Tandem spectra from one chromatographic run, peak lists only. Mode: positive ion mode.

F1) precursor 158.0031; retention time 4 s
158.0030 3
139.9635 3
129.9792 7
125.0029 100
112.0761 3
111.9688 23
106.9925 48
97.0082 23
95.0862 8
78.9978 7
70.9424 3

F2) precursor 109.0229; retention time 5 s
98.0143 2
98.0078 2
97.0100 5
95.0123 13
89.0027 5
88.0238 4
88.0049 6
86.0070 100
79.0187 3
77.0018 10
74.9983 5
67.0549 2

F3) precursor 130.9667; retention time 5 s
125.9613 4
115.9644 4
113.9640 25
107.9508 3
99.0140 4
97.0101 14
96.0099 8
89.9404 3
88.0048 27
87.0046 100
86.0607 3
79.0185 5
77.9994 15

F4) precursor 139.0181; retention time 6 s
131.9742 5
121.0400 17
116.9722 5
116.0025 4
115.9704 100
113.9639 15
97.9919 11
97.9601 5
97.0649 4
84.9602 7
79.9495 16
79.0216 4
72.9377 6
56.9656 91

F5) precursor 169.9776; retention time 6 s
169.9738 13
159.9694 8
146.9815 41
146.9616 59
141.9784 8
141.9591 9
131.9745 22
130.9669 4
129.0202 5
128.9712 22
128.9510 100
123.9659 6
122.9692 9
118.9636 9
113.9640 56
107.9602 17
105.9552 5
90.9482 4
88.9690 10
87.9451 5
72.9378 10
55.9351 2

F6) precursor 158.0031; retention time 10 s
158.0033 3
129.9791 9
125.0028 100
112.0762 4
111.9687 20
106.9924 45
97.0081 23
95.0861 9
88.9529 4
84.9604 3
78.9978 6
70.9427 4

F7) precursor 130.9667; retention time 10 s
125.9612 3
115.9645 3
113.9641 23
107.9507 3
99.0142 4
97.0101 15
96.0099 10
89.9404 3
88.0237 4
88.0048 28
87.0047 100
86.0607 3
79.0185 6
77.9994 12

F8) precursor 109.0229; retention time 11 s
98.0079 3
97.0102 4
95.0122 8
89.0025 5
88.0236 3
88.0048 8
86.0070 100
79.0185 6
77.0018 12
74.9983 4
67.0551 3
56.9656 3

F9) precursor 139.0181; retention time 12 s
131.9744 6
121.0400 17
116.9722 4
115.9704 96
114.9712 2
113.9639 14
97.9920 14
97.9599 5
97.0651 2
93.0704 4
84.9605 9
83.0497 2
79.9495 15
79.0219 2
72.9378 5
56.9656 100

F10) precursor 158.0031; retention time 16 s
139.9824 3
129.9792 8
125.0028 100
112.0759 3
111.9687 24
106.9924 50
97.0082 24
95.0861 10
88.9529 3
84.9604 3
78.9977 7
70.9425 4

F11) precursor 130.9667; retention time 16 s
130.9666 2
125.9613 3
115.9645 3
113.9640 24
107.9509 3
99.0142 4
97.0101 13
96.0099 8
89.9403 3
88.0237 4
88.0048 28
87.0046 100
86.0606 4
79.0185 6
77.9994 15

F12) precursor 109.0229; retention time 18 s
98.0077 3
97.0101 4
95.0123 9
89.0026 4
88.0236 3
88.0048 6
86.0070 100
79.0185 3
77.0017 13
74.9983 7
56.9656 2

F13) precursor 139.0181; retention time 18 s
131.9746 5
121.0401 14
116.9724 4
116.0020 2
115.9703 98
113.9639 11
97.9919 14
97.9600 5
95.0496 2
84.9602 6
79.9496 10
72.9378 6
56.9656 100

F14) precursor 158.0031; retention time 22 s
139.9637 3
129.9793 7
125.0028 100
112.0760 3
111.9688 17
106.9924 41
97.0081 22
95.0859 8
84.9604 4
78.9978 6
70.9425 3

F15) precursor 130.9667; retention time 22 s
125.9612 3
115.9644 5
113.9641 25
107.9510 3
99.0142 4
97.0101 15
96.0099 8
89.9404 3
88.0048 34
87.0047 100
86.0607 4
79.0185 6
77.9994 15

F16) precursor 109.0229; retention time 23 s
97.0101 4
95.0122 8
89.0026 5
88.0238 2
88.0049 6
86.0070 100
79.0185 6
77.0018 15
74.9983 5
67.0550 3
56.9655 3

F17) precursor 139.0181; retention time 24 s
131.9744 5
121.0398 15
116.9720 4
116.0021 5
115.9703 91
113.9640 12
97.9918 16
97.9599 6
97.0650 4
84.9601 6
79.9495 15
79.0218 5
72.9377 5
56.9656 100

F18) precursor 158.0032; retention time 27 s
158.0042 2
129.9792 8
125.0028 100
112.0757 4
111.9687 22
106.9924 48
97.0081 24
95.0861 8
88.9528 4
84.9602 3
78.9978 7
70.9424 4

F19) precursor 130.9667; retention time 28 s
125.9612 3
115.9642 4
113.9641 26
107.9509 3
99.0145 4
97.0101 14
96.0098 9
89.9404 2
88.0237 5
88.0048 32
87.0046 100
86.0607 4
79.0185 6
77.9994 15
70.0132 2

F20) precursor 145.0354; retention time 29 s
127.0754 2
122.0196 100
121.9665 52
116.9667 7
104.0092 3
103.9562 5
99.0447 5
97.0080 4
85.9637 5
85.0290 7
84.9603 10
81.0705 4
81.0149 2
72.0451 2
62.9299 5

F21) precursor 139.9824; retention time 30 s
139.9823 78
116.9665 100
98.9561 8
80.9457 17

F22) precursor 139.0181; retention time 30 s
131.9741 5
121.0398 18
116.9722 2
116.0022 5
115.9703 100
114.9711 4
113.9640 13
97.9918 10
97.9598 7
93.0705 4
84.9603 8
79.9495 15
79.0218 2
72.9378 8
56.9656 94

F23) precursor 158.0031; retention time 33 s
139.9634 3
129.9793 6
125.0029 100
112.0760 4
111.9689 21
106.9925 50
97.0082 26
95.0862 10
88.9530 3
84.9604 2
78.9977 6
70.9425 3

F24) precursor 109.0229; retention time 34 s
98.0078 2
97.0099 4
95.0123 10
89.0026 4
88.0049 6
86.0070 100
79.0184 5
77.0017 10
74.9984 4
67.0551 2

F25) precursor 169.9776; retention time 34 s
167.9769 2
159.9692 9
148.9769 6
146.9814 38
146.9615 60
141.9787 13
141.9586 8
131.9745 23
130.9665 3
129.0204 3
128.9711 22
128.9510 100
122.9692 6
118.9630 8
113.9640 56
107.9603 21
105.9557 5
90.9484 7
88.9687 10
87.9561 3
87.9450 5
72.9378 11

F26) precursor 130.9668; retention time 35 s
130.9664 2
125.9612 3
115.9644 4
113.9640 24
107.9508 3
99.0143 4
97.0101 15
96.0098 8
89.9403 3
88.0237 5
88.0048 31
87.0046 100
86.0607 4
79.0185 7
77.9994 15

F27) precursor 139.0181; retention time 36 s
131.9741 4
121.0398 15
116.9723 4
116.0024 4
115.9704 91
113.9640 12
97.9918 12
97.9598 5
97.0651 2
93.0704 5
84.9604 7
83.0497 3
79.9495 15
72.9377 5
56.9656 100
56.9430 2

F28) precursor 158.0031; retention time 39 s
139.9633 3
129.9791 12
125.0028 100
112.0758 4
111.9688 27
106.9924 47
97.0081 25
95.0860 12
84.9604 2
78.9977 6
70.9426 4

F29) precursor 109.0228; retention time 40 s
98.0143 2
97.0102 4
95.0123 11
89.0026 3
88.0237 2
88.0047 5
86.0070 100
79.0186 5
77.0018 9
74.9984 4
56.9656 2

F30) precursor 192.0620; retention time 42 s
151.0353 5
146.0299 11
128.0194 100
110.0091 32
100.0249 5
86.9932 2
82.0144 5
68.9828 2

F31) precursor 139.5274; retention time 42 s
129.0205 10
128.0194 100
118.0352 5
111.0098 3
110.0090 30
105.0037 9
101.0255 2
100.0248 24
86.9932 11
82.0144 14
68.9828 9

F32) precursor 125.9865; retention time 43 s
109.0764 42
103.0148 6
102.9707 8
102.0222 4
100.0249 7
84.9603 100
82.0144 4
56.9656 4

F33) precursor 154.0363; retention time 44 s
149.0310 13
149.0083 21
148.0273 10
140.0029 11
131.0204 100
130.9979 5
130.0169 85
121.0362 5
120.0327 10
113.0097 24
112.9671 3
112.0066 21
108.0046 3
107.0012 16
103.0256 22
103.0194 3
102.0224 37
101.0254 5
88.9908 16
85.0153 9
84.0120 17
70.9804 13

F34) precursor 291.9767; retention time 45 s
291.9757 3
268.9606 100
264.0111 5
250.9501 21
224.0192 6
182.8925 3
165.9877 3
164.9205 22
117.9878 2
108.9490 3
90.9774 5

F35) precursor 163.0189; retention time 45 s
149.0082 100
140.0029 65
138.0003 4
130.9973 20
72.0814 6

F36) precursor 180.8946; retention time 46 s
180.8938 47
112.8961 100
96.9222 7

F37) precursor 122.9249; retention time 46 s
122.9247 27
118.0350 22
115.9680 3
105.0036 6
100.0248 100
94.9299 5
88.0237 40
86.9930 14
82.0144 62
79.0185 66
78.0630 10
70.0132 22
67.9352 2
62.8956 3
56.9655 14
50.0088 3

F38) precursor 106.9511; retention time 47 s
90.0524 4
89.0433 20
78.9563 4
62.0410 3
61.0847 3
61.0486 100
61.0423 14
60.0452 50

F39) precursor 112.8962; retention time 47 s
112.8961 100
95.0610 13
95.0244 5
95.0133 11
67.0551 3

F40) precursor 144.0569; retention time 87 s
137.0598 4
132.0096 4
126.0554 2
125.9863 2
123.0446 3
121.0542 10
120.9810 3
102.9708 14
98.0606 28
84.9603 100
73.0291 10
70.0658 2
55.0186 2

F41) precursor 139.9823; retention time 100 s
139.9822 74
138.0551 8
122.0604 4
116.9664 100
98.9846 9
98.9560 6
94.0655 2
80.9457 15

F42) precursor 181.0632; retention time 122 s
166.0458 2
153.0743 18
152.0706 3
151.0586 100
150.0553 14
135.1001 3
123.0638 8
111.9688 2

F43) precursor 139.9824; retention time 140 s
139.9823 77
116.9665 100
108.0448 4
98.9846 4
98.9560 6
80.9457 14

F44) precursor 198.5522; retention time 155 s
196.0493 5
187.0441 100
178.0386 19
177.0072 13
176.0137 2
170.9967 2
158.9965 24
158.0034 4
157.0336 4
156.9666 2
149.0357 3
148.0280 3
144.9657 2
138.0544 5
137.0598 59
136.0282 4
126.9556 4
125.0026 4
119.0494 6
116.9862 6
98.9758 14
91.0547 9

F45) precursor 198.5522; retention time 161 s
196.0496 6
187.0441 100
178.0387 21
177.0072 14
170.9964 2
158.9966 25
158.0029 5
157.0335 3
149.0363 2
148.0282 2
138.0550 5
137.0598 55
136.0280 3
134.9966 2
126.9557 3
125.0027 4
119.0494 5
116.9864 4
106.9924 2
98.9758 12
91.0547 8
85.0290 2

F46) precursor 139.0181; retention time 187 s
122.0684 22
121.0397 12
116.0021 5
115.9704 64
113.9640 10
111.0444 5
97.9918 11
97.9601 4
97.0652 4
95.0494 4
93.0703 2
84.9602 6
79.9495 10
79.0218 4
68.9528 3
56.9656 100

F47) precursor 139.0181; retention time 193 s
131.9744 4
122.0684 22
121.0399 16
116.0021 4
115.9703 62
113.9641 9
111.0443 5
97.9919 13
97.9600 4
97.0654 3
95.0497 4
93.0703 3
90.9482 2
84.9602 5
79.9494 8
79.0216 3
72.9378 4
56.9656 100

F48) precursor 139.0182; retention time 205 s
131.9741 5
122.0683 21
121.0400 17
116.0022 4
115.9704 75
113.9641 11
111.0444 7
97.9917 13
97.9599 5
84.9602 6
83.0498 2
79.9495 11
72.9378 4
69.0706 2
56.9656 100

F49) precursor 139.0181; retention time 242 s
131.9743 4
122.0685 18
121.0400 16
116.0023 3
115.9703 59
113.9639 9
111.0442 6
97.9919 12
97.9598 4
97.0652 2
93.0703 4
84.9604 3
79.9495 8
79.0218 3
72.9380 4
56.9656 100

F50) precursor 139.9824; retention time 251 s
139.9822 77
116.9664 100
98.9560 6
80.9456 15

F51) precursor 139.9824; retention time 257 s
139.9823 79
116.9665 100
98.9560 6
80.9457 15

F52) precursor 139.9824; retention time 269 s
139.9823 75
116.9665 100
112.0478 4
98.9561 6
80.9457 14

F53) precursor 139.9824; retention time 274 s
139.9823 75
116.9665 100
112.0478 4
98.9561 6
80.9457 14

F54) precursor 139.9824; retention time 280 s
139.9823 75
116.9665 100
98.9561 6
80.9457 15

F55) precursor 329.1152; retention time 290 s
329.1154 100
312.0883 4
297.0871 86
293.0950 3
287.1054 5
270.0799 6
269.0684 23
268.0604 13
264.8727 6
253.0531 3
224.0737 8
207.0477 31
200.0746 4
183.0475 4
166.0326 4
162.0219 7
130.0502 21
129.0551 4
85.1019 3
84.0449 4
71.0863 5
57.0707 4

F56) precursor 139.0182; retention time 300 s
131.9744 3
129.9530 3
122.0684 10
121.0397 13
121.0287 30
116.0021 5
115.9704 45
113.9642 9
111.0446 16
97.9919 14
97.9601 3
79.9496 7
79.0218 3
72.9377 5
56.9656 100

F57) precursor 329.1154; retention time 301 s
329.1153 97
312.0908 4
297.0872 100
287.1060 4
279.0769 3
270.0797 5
269.0683 30
268.0606 18
264.8731 4
253.0528 3
252.0661 2
224.0734 8
207.0476 27
200.0744 4
183.0482 4
181.0319 3
166.0323 3
162.0219 7
130.0501 16
88.0400 2
71.0863 2
57.0707 3

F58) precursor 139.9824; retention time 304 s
139.9823 78
116.9665 100
98.9847 2
98.9561 6
80.9457 15

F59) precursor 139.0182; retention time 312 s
131.9744 6
129.9539 3
122.0685 13
121.0400 18
116.0020 3
115.9704 43
113.9641 9
111.0445 14
97.9918 11
97.9597 3
93.0702 4
79.9494 8
72.9377 3
56.9656 100

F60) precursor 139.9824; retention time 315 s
139.9823 78
116.9665 100
98.9846 2
98.9561 6
80.9457 14

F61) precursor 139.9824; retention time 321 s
139.9823 80
116.9665 100
98.9561 7
80.9457 15

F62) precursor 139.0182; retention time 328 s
131.9742 4
128.9510 3
122.0683 12
121.0399 16
116.0023 5
115.9704 40
113.9641 8
111.0445 13
97.9920 14
97.9600 4
97.0652 4
93.0705 4
83.0498 4
79.9495 6
79.0219 3
56.9656 100

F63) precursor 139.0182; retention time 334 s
131.9748 5
122.0684 11
121.0400 16
116.0023 5
115.9704 44
113.9640 9
111.0448 11
97.9919 12
93.0705 4
79.9495 5
79.0219 4
72.9380 4
56.9656 100

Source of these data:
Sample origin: Piper nigrum
Acquired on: Q Exactive
Material: leaf
Study: Chemotyping of leaf and stem of 5 species of the genus Piper
MassIVE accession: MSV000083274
